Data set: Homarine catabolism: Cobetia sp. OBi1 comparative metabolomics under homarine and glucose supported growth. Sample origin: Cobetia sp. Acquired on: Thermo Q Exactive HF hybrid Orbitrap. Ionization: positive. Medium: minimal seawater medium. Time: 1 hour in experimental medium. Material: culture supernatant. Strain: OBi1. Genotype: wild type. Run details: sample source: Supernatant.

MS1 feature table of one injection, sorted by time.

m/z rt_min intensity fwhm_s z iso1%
139.087 7.21 4.3e4 21 - -
273.254 7.21 4.0e4 37 - -
141.114 7.21 4.0e4 85 - -
181.191 7.21 3.8e4 13 - -
437.044 7.21 3.6e4 21 - -
119.126 7.21 3.6e4 19 - -
82.053 7.21 3.5e4 55 - -
113.046 7.23 5.3e4 35 - -
114.055 7.23 4.2e4 34 - -
142.123 7.23 4.2e4 115 - -
106.948 7.23 3.1e4 17 - -
136.062 7.23 3.0e4 37 - -
140.107 7.23 2.8e4 9 - -
73.085 7.23 2.6e4 14 - -
165.988 7.24 1.2e5 14 - -
121.040 7.24 5.7e4 20 - -
171.092 7.24 5.4e4 8 - -
143.155 7.24 5.1e4 18 - -
90.917 7.24 4.4e4 17 - -
163.001 7.24 3.9e4 19 - -
151.087 7.24 3.8e4 25 - -
89.108 7.25 1.2e5 95 - -
60.058 7.25 1.0e5 4 - -
399.109 7.25 6.1e4 158 - -
136.022 7.25 4.7e4 14 - -
375.157 7.25 4.1e4 14 - -
112.040 7.25 3.6e4 12 - -
357.099 7.25 3.5e4 26 - -
178.058 7.25 3.0e4 5 - -
124.029 7.25 2.7e4 15 - -
77.039 7.25 2.6e4 11 - -
313.144 7.27 1.1e5 348 - -
446.215 7.27 7.6e4 17 - -
67.042 7.27 4.4e4 161 - -
128.082 7.27 4.0e4 52 - -
132.066 7.27 3.9e4 14 - -
489.046 7.27 3.1e4 17 - -
131.118 7.29 1.1e5 387 - -
115.948 7.29 8.8e4 14 - -
180.383 7.29 5.7e4 22 - -
181.644 7.29 5.4e4 14 - -
104.969 7.29 5.2e4 13 - -
355.935 7.29 4.8e4 14 - -
166.050 7.29 4.8e4 32 - -
140.144 7.29 4.6e4 26 - -
212.074 7.30 8.5e4 34 - -
173.092 7.30 7.4e4 31 - -
136.995 7.30 4.3e4 12 - -
176.092 7.30 3.7e4 14 - -
184.170 7.30 2.9e4 11 - -
120.066 7.30 2.0e4 8 - -
227.410 7.32 4.7e4 28 - -
150.965 7.32 4.5e4 17 - -
91.042 7.32 3.8e4 28 - -
139.087 7.32 3.3e4 55 - -
115.095 7.32 2.9e4 9 - -
241.111 7.33 1.3e5 98 - -
195.088 7.33 5.3e4 24 - -
148.087 7.33 3.9e4 21 - -
167.154 7.33 3.5e4 6 - -
100.937 7.35 7.6e4 19 - -
152.082 7.35 3.9e4 16 - -
138.103 7.35 3.8e4 11 - -
222.113 7.35 3.7e4 22 - -
162.111 7.35 3.6e4 11 - -
261.121 7.35 3.2e4 15 - -
361.184 7.35 3.0e4 63 - -
104.037 7.36 3.9e4 69 - -
215.089 7.36 3.8e4 9 - -
98.061 7.36 2.9e4 65 - -
139.143 7.38 1.1e5 9 - -
126.105 7.38 8.8e4 18 - -
100.088 7.38 3.2e4 23 - -
129.103 7.38 3.1e4 12 - -
153.066 7.38 2.7e4 17 - -
134.097 7.38 2.3e4 6 - -
60.058 7.39 9.2e4 8 - -
298.163 7.39 6.6e4 32 - -
93.045 7.39 5.0e4 34 - -
343.155 7.39 3.4e4 49 - -
211.108 7.39 3.4e4 15 - -
209.120 7.39 3.0e4 10 - -
172.116 7.41 1.3e5 104 - -
428.207 7.41 5.1e4 38 - -
62.073 7.41 4.8e4 15 - -
213.094 7.41 3.5e4 14 - -
227.412 7.41 3.4e4 33 - -
165.991 7.41 3.1e4 55 - -
82.053 7.41 2.9e4 52 - -
407.051 7.41 2.6e4 21 - -
200.969 7.41 2.5e4 21 - -
126.092 7.41 2.1e4 8 - -
84.045 7.42 4.5e4 25 - -
708.512 7.42 4.0e4 17 - -
285.201 7.42 3.4e4 60 - -
511.069 7.42 2.9e4 28 - -
409.212 7.42 2.3e4 13 - -
336.053 7.42 1.9e4 6 - -
185.069 7.44 3.4e4 11 - -
140.071 7.44 2.9e4 97 - -
